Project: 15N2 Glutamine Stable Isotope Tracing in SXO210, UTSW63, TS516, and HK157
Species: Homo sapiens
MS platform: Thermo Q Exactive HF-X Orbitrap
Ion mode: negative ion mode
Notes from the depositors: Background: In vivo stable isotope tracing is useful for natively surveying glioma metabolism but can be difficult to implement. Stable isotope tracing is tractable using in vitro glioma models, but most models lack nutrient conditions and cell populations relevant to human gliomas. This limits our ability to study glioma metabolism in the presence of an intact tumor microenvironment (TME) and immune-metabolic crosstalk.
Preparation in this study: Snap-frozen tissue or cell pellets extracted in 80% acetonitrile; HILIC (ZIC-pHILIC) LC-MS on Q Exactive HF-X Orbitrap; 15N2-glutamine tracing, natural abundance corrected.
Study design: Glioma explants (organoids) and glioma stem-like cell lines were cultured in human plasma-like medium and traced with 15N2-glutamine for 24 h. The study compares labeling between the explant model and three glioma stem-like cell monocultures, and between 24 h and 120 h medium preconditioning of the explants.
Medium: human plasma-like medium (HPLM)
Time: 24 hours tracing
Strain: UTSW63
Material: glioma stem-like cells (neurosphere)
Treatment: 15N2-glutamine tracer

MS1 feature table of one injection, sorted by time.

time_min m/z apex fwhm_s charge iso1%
7.46 152.995 1.4e5 8 - -
7.46 323.079 1.2e5 6 - -
7.46 253.009 1.1e5 9 - -
7.46 156.005 7.1e4 39 - -
7.46 242.085 6.2e4 7 - -
7.46 228.965 6.2e4 8 - -
7.46 96.009 5.7e4 16 - -
7.46 287.052 4.1e4 6 - -
7.46 112.017 3.8e4 22 - -
7.46 274.991 3.7e4 9 - -
7.46 168.985 3.3e4 52 - -
7.47 171.006 3.9e5 8 - -
7.47 197.022 1.4e5 8 - -
7.47 318.095 1.2e5 8 - -
7.47 156.998 1.1e5 38 - -
7.47 192.988 1.0e5 9 - -
7.47 131.046 6.5e4 8 - -
7.47 288.049 5.8e4 7 - -
7.47 398.119 4.6e4 8 - -
7.47 160.010 4.1e4 8 - -
7.47 208.962 3.0e4 5 - -
7.49 292.072 5.0e5 9 1 9
7.49 215.039 4.2e5 9 - -
7.49 256.095 1.9e5 8 - -
7.49 88.056 1.5e5 11 - -
7.49 78.959 1.4e5 10 - -
7.49 234.047 1.0e5 13 - -
7.49 319.091 9.6e4 6 - -
7.49 115.015 9.6e4 58 - -
7.49 324.057 8.9e4 5 - -
7.49 172.992 8.4e4 5 - -
7.49 181.036 8.2e4 16 - -
7.49 137.986 5.3e4 27 - -
7.49 144.030 4.3e4 54 - -
7.49 270.023 4.0e4 9 - -
7.49 73.041 3.3e4 59 - -
7.51 387.165 5.8e5 6 1 12
7.51 283.029 5.2e5 13 - -
7.51 152.044 4.2e5 10 - -
7.51 203.994 3.9e5 8 - -
7.51 299.087 3.7e5 8 - -
7.51 310.125 2.4e5 7 - -
7.51 282.033 1.4e5 10 - -
7.51 205.992 1.3e5 8 - -
7.51 166.039 9.9e4 7 - -
7.51 360.010 8.5e4 14 - -
7.51 167.024 7.9e4 10 - -
7.51 415.004 7.2e4 6 - -
7.51 341.149 6.4e4 6 - -
7.51 210.002 6.2e4 11 - -
7.51 172.000 5.8e4 6 - -
7.51 168.043 5.6e4 8 - -
7.51 452.138 5.5e4 5 - -
7.51 231.014 5.4e4 13 - -
7.51 86.025 5.4e4 20 - -
7.51 154.965 5.1e4 29 - -
7.51 307.980 4.5e4 10 - -
7.51 306.047 4.5e4 7 - -
7.51 129.030 4.3e4 28 - -
7.51 176.056 4.1e4 20 - -
7.51 214.044 4.1e4 8 - -
7.51 399.031 3.9e4 7 - -
7.51 494.124 3.6e4 5 - -
7.51 183.004 3.0e4 36 - -
7.53 112.051 3.9e5 8 - -
7.53 361.007 3.5e5 11 1 13
7.53 168.018 3.1e5 8 - -
7.53 166.013 2.7e5 8 - -
7.53 228.039 1.7e5 10 - -
7.53 341.072 1.6e5 8 - -
7.53 145.999 1.5e5 10 - -
7.53 357.046 1.3e5 7 - -
7.53 294.991 8.6e4 9 - -
7.53 170.010 8.3e4 8 - -
7.53 343.069 7.2e4 5 - -
7.53 126.030 7.0e4 22 - -
7.53 436.165 6.5e4 5 - -
7.53 241.092 6.3e4 7 - -
7.53 321.069 5.2e4 6 - -
7.53 438.984 4.2e4 8 - -
7.53 265.019 4.1e4 9 - -
7.53 261.953 4.1e4 10 - -
7.53 139.007 3.3e4 15 - -
7.53 73.018 3.1e4 16 - -
7.55 366.108 1.7e5 15 - -
7.55 224.979 1.5e5 7 - -
7.55 320.072 1.3e5 5 - -
7.55 251.998 1.3e5 8 - -
7.55 124.015 1.2e5 7 - -
7.55 250.021 8.7e4 11 - -
7.55 225.976 7.3e4 13 - -
7.55 245.979 7.1e4 9 - -
7.55 308.115 6.8e4 8 - -
7.55 116.928 6.2e4 14 - -
7.55 336.046 5.7e4 6 - -
7.55 147.996 5.7e4 8 - -
7.55 96.020 5.4e4 9 - -
7.55 296.988 5.3e4 9 - -
7.55 226.976 5.2e4 6 - -
7.55 379.028 3.8e4 9 - -
7.55 384.962 3.7e4 11 - -
7.57 179.056 4.4e5 36 - -
7.57 211.001 2.5e5 7 - -
7.57 271.102 1.3e5 6 - -
7.57 72.009 7.3e4 10 - -
7.57 212.016 5.9e4 9 - -
7.57 189.003 5.2e4 7 - -
7.57 182.020 4.8e4 23 - -
7.57 177.040 4.2e4 21 - -
7.59 298.114 3.6e5 7 1 11
7.59 167.062 1.3e5 7 - -
7.59 136.991 1.1e5 74 - -
7.59 214.975 1.0e5 20 - -
7.59 203.028 1.0e5 6 - -
7.59 198.015 1.0e5 5 - -
7.59 180.087 8.4e4 10 - -
7.59 95.980 6.7e4 18 - -
7.59 119.011 5.8e4 17 - -
7.59 211.965 5.8e4 16 - -
7.59 247.976 5.6e4 9 - -
7.59 154.966 5.0e4 17 - -
7.59 168.949 4.1e4 10 - -
7.59 138.031 4.0e4 29 - -
7.59 155.059 3.2e4 5 - -
7.61 176.009 2.9e5 7 - -
7.61 89.037 2.7e5 8 - -
7.61 178.006 1.1e5 5 - -
7.61 85.029 9.7e4 44 - -
7.61 239.040 9.4e4 5 - -
7.61 93.046 7.7e4 6 - -
7.61 141.020 7.5e4 20 - -
7.61 200.054 6.9e4 5 - -
7.61 132.923 5.6e4 47 - -
7.61 246.981 3.0e4 5 - -
7.63 116.972 4.3e5 7 - -
7.63 166.054 2.3e5 6 - -
7.63 121.944 1.7e5 8 - -
7.63 214.018 8.2e4 5 - -
7.63 176.044 8.1e4 7 - -
7.63 141.048 7.4e4 18 - -
7.63 238.910 5.7e4 6 - -
7.63 100.985 4.1e4 47 - -
7.63 87.047 4.0e4 17 - -
7.63 147.030 3.9e4 18 - -
7.63 230.051 3.9e4 8 - -
7.65 119.947 5.4e5 8 - -
7.65 165.040 3.2e5 12 - -
7.65 96.976 7.7e4 9 - -
7.65 125.001 6.9e4 9 - -
7.65 74.962 6.5e4 7 - -
7.65 169.030 6.4e4 38 - -
7.65 101.080 4.1e4 18 - -
7.65 96.977 3.3e4 9 - -
7.67 252.038 3.8e5 5 - -
7.67 254.035 2.2e5 7 - -
7.67 119.059 5.3e4 22 - -
7.67 155.037 5.3e4 18 - -
7.67 74.033 3.9e4 32 - -
7.69 300.749 1.5e5 6 - -
7.69 268.801 1.4e5 6 - -
7.69 286.772 1.4e5 6 - -
7.69 226.816 9.4e4 7 - -
7.69 266.804 7.7e4 5 - -
7.69 170.012 6.0e4 5 - -
7.70 152.883 2.3e5 8 - -
7.70 150.886 2.1e5 7 - -
7.70 284.774 1.8e5 6 - -
7.70 270.966 1.5e5 6 - -
7.70 80.917 1.5e5 10 - -
7.70 215.090 1.4e5 36 - -
7.70 78.919 1.1e5 7 - -
7.70 327.181 9.9e4 14 - -
7.70 171.031 9.6e4 16 - -
7.70 210.842 8.9e4 5 - -
7.70 371.815 8.3e4 5 - -
7.70 142.051 7.4e4 42 - -
7.70 140.071 6.5e4 7 - -
7.70 236.105 5.2e4 21 - -
7.70 174.007 3.5e4 12 - -
7.72 331.071 5.9e5 8 1 12
7.72 259.920 5.8e5 10 1 13
7.72 276.931 5.5e5 10 - -
7.72 251.945 4.6e5 7 - -
7.72 156.043 4.2e5 9 - -
7.72 199.954 3.6e5 8 - -
7.72 290.088 3.6e5 5 - -
7.72 309.095 2.9e5 8 - -
7.72 181.015 2.7e5 15 - -
7.72 288.120 2.4e5 5 - -
7.72 356.915 1.9e5 8 - -
7.72 92.911 1.7e5 9 - -
7.72 226.952 1.6e5 11 - -
7.72 225.013 1.6e5 14 - -
7.72 318.010 1.6e5 8 - -
7.72 275.935 1.6e5 10 - -
7.72 272.088 1.6e5 7 - -
7.72 334.912 1.5e5 9 - -
7.72 389.787 1.4e5 11 - -
7.72 373.812 1.4e5 11 - -
7.72 166.860 1.3e5 8 - -
